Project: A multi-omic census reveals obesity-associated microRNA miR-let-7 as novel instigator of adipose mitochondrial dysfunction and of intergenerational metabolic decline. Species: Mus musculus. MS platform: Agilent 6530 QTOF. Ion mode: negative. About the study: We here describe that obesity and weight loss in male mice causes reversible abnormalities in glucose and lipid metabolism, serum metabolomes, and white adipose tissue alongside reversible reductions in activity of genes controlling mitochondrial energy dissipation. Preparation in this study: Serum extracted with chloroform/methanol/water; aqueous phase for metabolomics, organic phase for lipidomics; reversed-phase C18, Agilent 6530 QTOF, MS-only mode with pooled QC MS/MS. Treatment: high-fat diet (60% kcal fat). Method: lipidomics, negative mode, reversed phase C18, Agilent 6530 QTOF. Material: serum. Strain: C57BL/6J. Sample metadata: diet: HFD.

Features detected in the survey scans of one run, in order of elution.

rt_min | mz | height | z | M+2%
14.27 | 195.084 | 1.2e3 | - | -
14.28 | 265.150 | 1.5e3 | - | -
14.28 | 827.031 | 1.3e3 | - | -
14.28 | 897.000 | 1.2e3 | - | -
14.29 | 101.018 | 1.9e3 | - | -
14.29 | 241.097 | 1.2e3 | - | -
14.30 | 1080.991 | 1.4e3 | - | -
14.30 | 733.006 | 1.3e3 | - | -
14.30 | 363.133 | 1.1e3 | - | -
14.30 | 353.213 | 1.1e3 | - | -
14.31 | 531.015 | 1.5e3 | - | -
14.31 | 270.091 | 1.3e3 | - | -
14.31 | 881.034 | 1.3e3 | - | -
14.32 | 283.037 | 2.7e3 | - | -
14.32 | 896.993 | 1.3e3 | - | -
14.32 | 859.020 | 1.2e3 | - | -
14.32 | 325.182 | 1.1e3 | - | -
14.32 | 446.202 | 1.2e3 | - | -
14.33 | 198.047 | 1.1e3 | - | -
14.34 | 225.995 | 2.2e3 | - | -
14.34 | 319.233 | 1.4e3 | - | -
14.35 | 256.239 | 1.4e3 | - | -
14.35 | 498.022 | 1.2e3 | - | -
14.37 | 359.183 | 1.2e3 | - | -
14.37 | 627.214 | 1.2e3 | - | -
14.38 | 195.085 | 1.2e3 | - | -
14.39 | 352.216 | 1.6e3 | - | -
14.40 | 253.035 | 2.0e3 | - | -
14.42 | 159.077 | 2.8e3 | - | -
14.42 | 830.958 | 1.1e3 | - | -
14.42 | 715.327 | 1.2e3 | - | -
14.44 | 226.983 | 1.2e3 | - | -
14.45 | 529.011 | 2.8e3 | - | -
